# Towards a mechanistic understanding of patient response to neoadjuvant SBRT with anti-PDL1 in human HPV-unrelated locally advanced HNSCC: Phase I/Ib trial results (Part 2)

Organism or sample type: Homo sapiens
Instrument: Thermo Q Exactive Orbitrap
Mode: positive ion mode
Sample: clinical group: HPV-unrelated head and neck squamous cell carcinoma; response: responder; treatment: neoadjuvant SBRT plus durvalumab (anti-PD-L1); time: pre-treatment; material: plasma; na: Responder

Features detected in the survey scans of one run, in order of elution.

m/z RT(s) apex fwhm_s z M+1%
599.263 113 1.6e5 3 1 48
589.234 113 1.5e5 4 - -
598.264 113 1.5e5 3 - -
841.340 113 1.1e5 3 - -
387.252 113 1.0e5 1 - -
590.232 113 1.0e5 3 - -
212.164 113 9.9e4 2 - -
295.648 113 9.7e4 3 - -
523.298 113 9.2e4 2 - -
307.149 113 9.2e4 4 - -
142.123 113 8.3e4 4 - -
153.091 113 7.5e4 4 - -
180.159 113 7.5e4 4 - -
103.086 113 7.4e4 2 - -
547.357 113 7.4e4 7 - -
626.353 113 5.4e4 2 - -
309.226 113 5.2e4 1 - -
110.518 113 4.4e4 3 - -
276.631 113 4.2e4 3 - -
306.151 114 2.1e5 3 2 34
185.114 114 1.6e5 2 - -
588.235 114 1.6e5 3 - -
89.060 114 1.4e5 4 - -
366.263 114 1.3e5 2 - -
132.055 114 8.5e4 7 - -
502.347 114 7.6e4 2 - -
534.295 114 6.6e4 3 - -
771.964 114 6.1e4 1 2 101
686.567 114 5.2e4 3 - -
494.323 114 5.1e4 8 - -
813.618 114 5.0e4 7 - -
299.269 114 4.8e4 1 - -
271.274 114 6.8e4 1 - -
730.593 114 5.5e4 7 - -
123.964 114 5.5e4 6 - -
408.747 114 3.7e4 6 - -
71.072 114 3.4e4 4 - -
91.006 114 3.8e5 2 - -
301.284 114 3.5e5 1 - -
386.289 114 1.9e5 2 - -
164.136 114 7.3e4 4 - -
148.987 114 6.9e4 5 - -
591.261 114 4.7e4 1 - -
121.023 114 4.1e4 2 - -
290.268 115 3.6e5 2 - -
702.562 115 2.1e5 6 - -
363.216 115 1.8e5 1 - -
675.542 115 1.7e5 7 1 37
458.347 115 1.5e5 2 - -
400.763 115 1.2e5 7 - -
98.984 115 1.1e5 4 - -
285.289 115 9.0e4 2 - -
140.011 115 7.9e4 6 - -
211.169 115 7.8e4 2 - -
89.068 115 6.5e4 9 - -
155.047 115 6.3e4 2 - -
240.232 115 5.8e4 2 - -
196.024 115 4.6e4 5 - -
123.055 115 3.9e4 5 - -
272.258 115 1.1e5 1 - -
118.028 115 4.8e4 6 - -
189.979 115 6.3e4 7 - -
808.583 116 2.2e5 10 1 61
88.112 116 2.0e5 9 - -
289.641 116 1.9e5 3 - -
343.285 116 1.9e5 5 - -
388.305 116 1.8e5 1 - -
756.553 116 1.7e5 5 1 51
95.060 116 1.7e5 10 - -
731.605 116 1.7e5 5 1 39
105.042 116 1.6e5 3 - -
200.164 116 1.6e5 1 - -
186.131 116 1.6e5 7 - -
537.807 116 1.6e5 1 2 56
401.263 116 1.5e5 3 2 67
729.590 116 1.5e5 10 - -
131.962 116 1.3e5 4 - -
257.226 116 1.2e5 1 - -
102.066 116 1.2e5 11 - -
732.553 116 1.2e5 5 - -
768.587 116 1.1e5 2 1 36
537.307 116 1.1e5 2 - -
780.551 116 1.1e5 6 - -
129.958 116 1.1e5 2 - -
209.117 116 1.0e5 3 - -
813.683 116 9.7e4 3 1 49
628.416 116 9.6e4 2 - -
266.172 116 8.8e4 1 - -
392.279 116 8.7e4 2 - -
794.604 116 8.4e4 6 - -
133.960 116 7.8e4 3 - -
311.152 116 6.5e4 3 - -
98.079 116 6.4e4 7 - -
186.008 116 5.6e4 2 - -
811.667 116 5.3e4 5 - -
186.987 116 5.1e4 3 - -
397.324 116 4.1e4 4 - -
572.370 116 3.8e4 2 - -
466.315 116 3.8e5 2 - -
290.140 116 2.5e5 2 2 39
251.127 116 1.6e5 1 - -
121.966 116 1.3e5 7 - -
255.206 116 1.1e5 2 - -
766.573 116 1.1e5 5 1 63
113.517 116 7.6e4 4 - -
448.305 116 6.0e4 1 - -
689.558 116 5.8e4 6 - -
785.651 116 4.3e4 6 - -
310.154 116 1.7e5 2 2 53
172.152 116 3.7e4 1 - -
160.996 116 1.7e5 6 - -
231.251 116 1.1e5 2 - -
214.253 116 6.3e4 1 - -
584.276 116 5.0e4 4 - -
414.299 116 3.5e4 1 - -
112.519 117 1.1e5 2 - -
394.295 117 7.4e4 1 - -
239.117 117 2.6e5 3 1 25
330.246 117 6.7e4 1 - -
792.588 117 3.2e4 3 - -
796.619 117 3.0e4 5 - -
133.063 117 1.5e4 3 - -
269.258 118 2.5e5 2 1 19
302.305 118 1.0e5 1 - -
298.147 118 6.1e4 3 - -
213.196 118 4.7e4 2 - -
407.748 118 4.5e4 2 - -
772.584 118 4.5e4 3 - -
733.556 118 4.2e4 3 - -
177.952 118 3.0e4 2 - -
102.055 118 2.9e4 3 - -
145.127 118 2.9e4 4 - -
182.022 118 2.8e4 2 - -
197.165 118 2.8e4 2 - -
102.074 118 2.4e4 5 - -
145.022 118 2.1e4 4 - -
137.133 118 1.8e4 3 - -
343.295 118 3.3e5 1 - -
214.180 118 2.2e5 2 - -
241.106 118 1.8e5 1 - -
812.613 118 1.6e5 2 - -
524.248 118 1.4e5 1 - -
396.310 118 8.4e4 1 - -
343.787 118 8.1e4 8 - -
227.200 118 5.4e4 1 - -
466.328 118 3.6e4 2 - -
744.553 118 3.5e4 3 - -
510.355 118 3.3e4 3 - -
83.077 118 3.3e4 3 - -
197.153 118 3.1e4 1 - -
786.654 118 3.1e4 4 1 75
133.960 118 3.0e4 2 - -
742.573 118 2.8e4 4 - -
833.585 118 1.7e4 10 - -
352.290 118 6.8e4 2 2 57
383.982 119 1.8e4 3 - -
372.310 119 1.6e5 1 - -
300.289 119 7.4e4 2 - -
100.011 119 6.7e4 2 - -
227.164 119 4.0e4 2 - -
99.080 119 2.5e4 3 - -
295.226 119 1.8e4 2 - -
304.299 120 2.0e5 2 1 22
258.279 120 7.1e4 2 - -
83.078 120 1.7e4 3 - -
742.536 120 8.2e3 2 - -
398.326 120 1.0e5 2 1 26
352.224 120 5.5e4 2 - -
277.128 120 3.5e4 1 - -
344.288 120 1.8e4 3 - -
752.557 120 1.5e4 4 - -
120.025 120 1.1e4 4 - -
502.292 120 9.1e3 3 - -
747.608 120 8.8e3 2 - -
480.344 121 1.2e5 3 1 26
246.152 121 3.3e4 2 - -
331.247 121 2.2e4 2 - -
145.032 121 2.0e4 3 - -
796.583 121 1.6e4 4 - -
199.169 121 1.4e4 2 - -
342.277 121 1.3e4 3 - -
762.587 121 1.2e4 3 - -
806.568 121 3.2e5 8 1 42
212.019 121 1.1e5 1 - -
272.258 121 8.6e4 1 - -
256.299 121 7.6e4 1 - -
725.556 121 6.5e4 5 1 35
832.583 121 3.0e4 5 - -
814.686 121 2.8e4 2 - -
144.940 121 2.2e4 4 - -
812.671 121 2.1e4 1 - -
690.562 121 2.1e4 7 - -
835.602 121 2.0e4 3 - -
397.324 121 1.8e4 2 - -
731.540 121 1.6e4 4 - -
759.630 121 1.5e4 6 - -
145.034 121 1.2e4 3 - -
136.022 121 2.3e4 3 - -
548.370 122 3.7e4 2 - -
91.006 122 3.4e4 1 - -
